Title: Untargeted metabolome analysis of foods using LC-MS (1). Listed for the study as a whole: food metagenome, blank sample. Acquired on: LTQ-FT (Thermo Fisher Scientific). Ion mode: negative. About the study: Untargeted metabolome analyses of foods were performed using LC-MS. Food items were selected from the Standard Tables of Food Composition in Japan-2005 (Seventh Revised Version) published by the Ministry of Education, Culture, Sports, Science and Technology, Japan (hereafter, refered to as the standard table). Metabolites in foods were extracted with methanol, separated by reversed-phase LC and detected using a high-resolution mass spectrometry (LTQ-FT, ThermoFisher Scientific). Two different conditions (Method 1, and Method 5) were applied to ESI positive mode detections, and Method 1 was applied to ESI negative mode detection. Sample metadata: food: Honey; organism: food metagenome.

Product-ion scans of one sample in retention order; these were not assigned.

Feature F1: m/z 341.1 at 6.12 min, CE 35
**above 20% of base peak** 130.7 179.0 249.0 295.1 296.2 296.9 297.9
**below 20%** 113.0 135.0 142.9 148.9 223.0 251.2 279.1 314.5 323.0 324.0 341.1

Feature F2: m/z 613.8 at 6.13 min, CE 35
**above 20% of base peak** 305.7 469.9 523.9 525.1 546.0 551.1 553.5 569.7 581.8 587.8 594.9 596.1 600.3
**below 20%** 554.9

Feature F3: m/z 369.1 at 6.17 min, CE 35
**above 20% of base peak** 323.1

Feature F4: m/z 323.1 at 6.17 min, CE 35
**above 20% of base peak** 113.0 143.0 161.0 178.9 233.0 305.1
**below 20%** 101.0 130.8 167.2 197.1 203.2 221.0 235.0 275.2 277.2 279.1 292.9 302.2

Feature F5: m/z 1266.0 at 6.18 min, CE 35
**above 20% of base peak** 1106.0
**below 20%** 1005.7

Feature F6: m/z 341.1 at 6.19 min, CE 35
**above 20% of base peak** 178.9 295.1 297.0 322.9 323.9
**below 20%** 112.8 119.1 125.1 143.0 149.0 161.0 180.8 242.2 250.9 258.4 281.0 297.8 299.3

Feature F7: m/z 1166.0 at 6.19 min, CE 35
**above 20% of base peak** 1006.1
**below 20%** 469.8 782.8

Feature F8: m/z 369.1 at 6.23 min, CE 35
**above 20% of base peak** 323.1

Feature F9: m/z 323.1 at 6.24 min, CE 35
**above 20% of base peak** 113.0 142.9 160.9 179.1 203.0 221.1 233.0 277.0 305.1
**below 20%** 101.0 118.9 125.1 128.9 139.0 154.9 215.2 235.0 293.0

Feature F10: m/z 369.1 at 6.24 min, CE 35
**above 20% of base peak** 324.2
**below 20%** 323.3

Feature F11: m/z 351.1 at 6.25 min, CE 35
**above 20% of base peak** 305.1
**below 20%** 260.8 263.0 306.9 323.1

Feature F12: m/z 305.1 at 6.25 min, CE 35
**above 20% of base peak** 161.0 174.9 179.1 202.9 215.3 258.9 260.8 286.8
**below 20%** 97.1 112.8 127.0 169.1 225.2 257.3 274.7 277.2 287.5 302.8

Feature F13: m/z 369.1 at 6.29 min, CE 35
**above 20% of base peak** 324.2
**below 20%** 323.1

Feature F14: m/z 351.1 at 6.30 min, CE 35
**above 20% of base peak** 305.1
**below 20%** 260.8 306.9 322.9

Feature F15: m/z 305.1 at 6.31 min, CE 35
**above 20% of base peak** 127.0 142.3 142.9 178.8 245.1 259.1 261.0 261.7 275.4
**below 20%** 88.8 101.2 151.1 161.0 162.7 165.0 175.0 183.1 287.2

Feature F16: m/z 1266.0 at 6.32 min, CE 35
**above 20% of base peak** 1106.2
**below 20%** 906.2 1006.0

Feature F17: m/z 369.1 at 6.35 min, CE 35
**above 20% of base peak** 324.2
**below 20%** 323.2 351.8

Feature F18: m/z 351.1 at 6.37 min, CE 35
**above 20% of base peak** 260.9 305.0 323.2
**below 20%** 142.7 262.9 287.0 306.9

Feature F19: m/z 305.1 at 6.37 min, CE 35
**above 20% of base peak** 124.9 143.0 175.1 179.1 213.2 215.0 259.1 260.9 287.2
**below 20%** 101.0 123.1 135.0 141.1 160.9 197.3 243.0 247.1 274.9

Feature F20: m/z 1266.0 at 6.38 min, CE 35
**above 20% of base peak** 1106.0
**below 20%** 1006.5

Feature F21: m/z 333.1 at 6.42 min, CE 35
**above 20% of base peak** 287.1 315.1
**below 20%** 208.8 257.0 289.1

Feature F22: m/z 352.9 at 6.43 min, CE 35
**above 20% of base peak** 262.8
**below 20%** 190.8 219.0 264.9 306.1 307.2 309.0

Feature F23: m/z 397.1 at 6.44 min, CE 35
**above 20% of base peak** 323.1 351.1
**below 20%** 369.0

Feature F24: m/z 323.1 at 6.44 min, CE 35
**above 20% of base peak** 160.9 162.1 234.0 261.8 280.0 306.1
**below 20%** 111.8 114.1 137.9 142.9 171.6 198.2 222.0 224.8 231.9 251.9 257.1 281.0

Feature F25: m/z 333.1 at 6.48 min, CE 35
**above 20% of base peak** 124.9 287.1 315.1
**below 20%** 208.9 288.9

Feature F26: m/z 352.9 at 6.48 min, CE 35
**above 20% of base peak** 262.8
**below 20%** 190.7 264.9 307.2 309.0

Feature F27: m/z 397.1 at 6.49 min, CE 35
**above 20% of base peak** 323.1 351.0
**below 20%** 301.1 305.1 337.2 341.1 353.0 369.3

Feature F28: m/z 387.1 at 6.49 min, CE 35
**above 20% of base peak** 341.2
**below 20%** 331.1 342.8 377.9

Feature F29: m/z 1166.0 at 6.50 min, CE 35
**above 20% of base peak** 1006.0

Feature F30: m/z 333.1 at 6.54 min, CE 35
**above 20% of base peak** 287.0
**below 20%** 125.0 288.8

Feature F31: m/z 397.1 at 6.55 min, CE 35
**above 20% of base peak** 323.1 351.0
**below 20%** 305.1 352.9 367.3

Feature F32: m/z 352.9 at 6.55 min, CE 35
**above 20% of base peak** 262.8 265.0 307.1 308.9
**below 20%** 190.9 218.9 298.4 304.9 306.3 323.0 329.4 335.3

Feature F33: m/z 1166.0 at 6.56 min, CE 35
**above 20% of base peak** 1006.1
**below 20%** 906.0

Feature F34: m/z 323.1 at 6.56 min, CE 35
**above 20% of base peak** 101.0 114.0 144.0 161.0 162.0 172.0 224.0 262.0 277.8 280.1
**below 20%** 143.0 206.1 216.0 234.0 252.0 255.3 288.1 306.0

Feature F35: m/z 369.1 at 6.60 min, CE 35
**above 20% of base peak** 323.1

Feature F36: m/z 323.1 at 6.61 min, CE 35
**above 20% of base peak** 100.9 112.9 143.0 161.0 179.0 221.1 233.1 277.2 305.2
**below 20%** 119.0 124.9 130.8 149.1 202.9 235.2 259.1 263.3

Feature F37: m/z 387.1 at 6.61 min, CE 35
**above 20% of base peak** 341.2
**below 20%** 307.1 340.1 343.3 364.5 368.8

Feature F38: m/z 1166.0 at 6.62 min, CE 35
**above 20% of base peak** 1006.0
**below 20%** 699.8 906.2 1144.2

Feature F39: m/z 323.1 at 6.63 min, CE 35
**above 20% of base peak** 112.9 161.0 162.1 234.1 261.8 279.9 281.0
**below 20%** 113.9 143.8 157.3 167.0 182.0 215.9 222.3 263.8 278.5 306.1 315.6

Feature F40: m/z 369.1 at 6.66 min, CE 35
**above 20% of base peak** 323.1

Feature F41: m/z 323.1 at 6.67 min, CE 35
**above 20% of base peak** 101.0 113.0 143.1 161.0 233.1 305.2
**below 20%** 125.0 155.0 178.9 197.1 203.1 221.1 232.5 235.1 251.1 275.3 277.1 278.7

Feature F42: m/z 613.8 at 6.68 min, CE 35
**above 20% of base peak** 281.2 463.1 479.5 539.2 551.8 567.9 577.8 595.8
**below 20%** 457.8 527.8

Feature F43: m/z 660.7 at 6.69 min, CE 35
**above 20% of base peak** 353.0 570.8 614.6
**below 20%** 218.9 234.4 326.3 554.7 572.8 612.4 642.8

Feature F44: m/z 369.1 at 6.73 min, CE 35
**above 20% of base peak** 323.1

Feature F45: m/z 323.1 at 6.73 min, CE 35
**above 20% of base peak** 101.0 113.1 160.9 179.0 221.0 233.1 277.1 305.1
**below 20%** 125.0 131.0 143.0 153.1 203.1 235.1 245.2 263.1 275.2 279.1

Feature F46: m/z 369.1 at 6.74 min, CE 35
**above 20% of base peak** 324.1
**below 20%** 323.2

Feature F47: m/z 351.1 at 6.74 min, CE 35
**above 20% of base peak** 305.1
**below 20%** 260.9 323.1

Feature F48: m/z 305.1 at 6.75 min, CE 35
**above 20% of base peak** 124.9 142.9 161.1 174.9 215.1 241.2 259.0 260.9 287.1
**below 20%** 127.0 148.9 160.4 169.1 209.1 227.1 243.2 245.4 277.0

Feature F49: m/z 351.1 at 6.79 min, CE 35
**above 20% of base peak** 305.1
**below 20%** 260.9 307.9 323.1

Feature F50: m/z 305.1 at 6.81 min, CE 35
**above 20% of base peak** 112.9 125.0 143.0 175.1 178.9 258.9 261.0 287.1
**below 20%** 101.1 127.1 130.9 147.1 161.1 197.2 209.0 245.3 277.1 287.8

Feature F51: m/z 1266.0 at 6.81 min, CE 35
**above 20% of base peak** 1106.1
**below 20%** 1248.3

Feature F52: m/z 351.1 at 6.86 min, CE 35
**above 20% of base peak** 305.0
**below 20%** 260.9 287.1 306.8 323.3

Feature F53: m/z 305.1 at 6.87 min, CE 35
**above 20% of base peak** 126.9 142.9 161.1 175.1 178.9 245.2 259.0 260.9 275.0
**below 20%** 97.0 101.0 112.8 136.8 140.6 215.0 239.1 262.5 287.0

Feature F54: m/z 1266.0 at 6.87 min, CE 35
**above 20% of base peak** 1106.1

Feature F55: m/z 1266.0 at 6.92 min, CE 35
**above 20% of base peak** 1006.1 1106.0
**below 20%** 1219.6

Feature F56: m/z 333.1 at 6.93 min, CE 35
**above 20% of base peak** 287.1
**below 20%** 159.0 289.1 314.9

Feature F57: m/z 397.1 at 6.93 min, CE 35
**above 20% of base peak** 323.1 351.0
**below 20%** 236.9 334.8 338.9 353.0 360.9 379.0 388.1

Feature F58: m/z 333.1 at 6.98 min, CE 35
**above 20% of base peak** 287.1
**below 20%** 161.0 289.1 315.0

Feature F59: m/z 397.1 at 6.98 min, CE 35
**above 20% of base peak** 323.2 351.0
**below 20%** 352.7 379.1

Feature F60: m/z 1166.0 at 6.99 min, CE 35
**above 20% of base peak** 906.0 1005.9
**below 20%** 1146.0

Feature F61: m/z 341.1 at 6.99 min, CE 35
**above 20% of base peak** 113.1 125.1 178.9 295.0 297.0 323.0
**below 20%** 118.7 137.1 142.8 148.9 161.1 176.6 202.9 206.9 281.2 295.9 297.6 324.0

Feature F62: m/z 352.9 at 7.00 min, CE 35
**above 20% of base peak** 262.9
**below 20%** 191.1 218.8 264.9 306.1 307.0 308.9

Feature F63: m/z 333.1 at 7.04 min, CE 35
**above 20% of base peak** 287.1
**below 20%** 125.0 167.0 207.3 285.1 302.9 305.0 315.3 316.0

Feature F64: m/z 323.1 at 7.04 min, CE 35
**above 20% of base peak** 113.1 161.1 233.7 234.4 252.1 262.0 280.0 306.1
**below 20%** 100.9 162.2 183.1 203.3 216.2 231.9 249.9 251.0 276.3 307.3

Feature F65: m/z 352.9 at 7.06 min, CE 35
**above 20% of base peak** 262.8 265.0 308.8
**below 20%** 146.9 218.8 280.7 305.3 306.0 307.0

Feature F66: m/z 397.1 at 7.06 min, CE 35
**above 20% of base peak** 323.1 351.0
**below 20%** 203.2 301.2 333.6 343.1 348.0 353.0 369.0

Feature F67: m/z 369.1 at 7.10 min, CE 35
**above 20% of base peak** 323.2

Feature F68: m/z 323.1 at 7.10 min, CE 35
**above 20% of base peak** 100.9 113.0 143.1 161.0 179.0 221.0 233.0 277.1 305.2
**below 20%** 125.1 197.0 203.1 215.1 235.0 263.1 275.1 287.4 293.2

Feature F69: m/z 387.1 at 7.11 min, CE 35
**above 20% of base peak** 341.2
**below 20%** 303.1 321.9 340.4 342.0 369.0

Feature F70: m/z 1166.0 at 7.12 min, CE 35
**above 20% of base peak** 906.2 1006.0

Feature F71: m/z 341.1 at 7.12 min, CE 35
**above 20% of base peak** 179.0 295.0 296.9
**below 20%** 113.0 118.7 143.0 250.7 253.4 281.3 283.1 299.1 311.0 313.1 323.0

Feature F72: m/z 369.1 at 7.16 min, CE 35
**above 20% of base peak** 323.1

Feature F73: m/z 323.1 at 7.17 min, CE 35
**above 20% of base peak** 161.0 179.0 203.1 233.0 305.1
**below 20%** 100.8 113.0 143.0 145.0 158.9 167.1 221.1 245.4 263.1 275.2 277.2 279.0 285.2

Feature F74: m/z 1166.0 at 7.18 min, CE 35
**above 20% of base peak** 1006.1
**below 20%** 906.0 1075.5
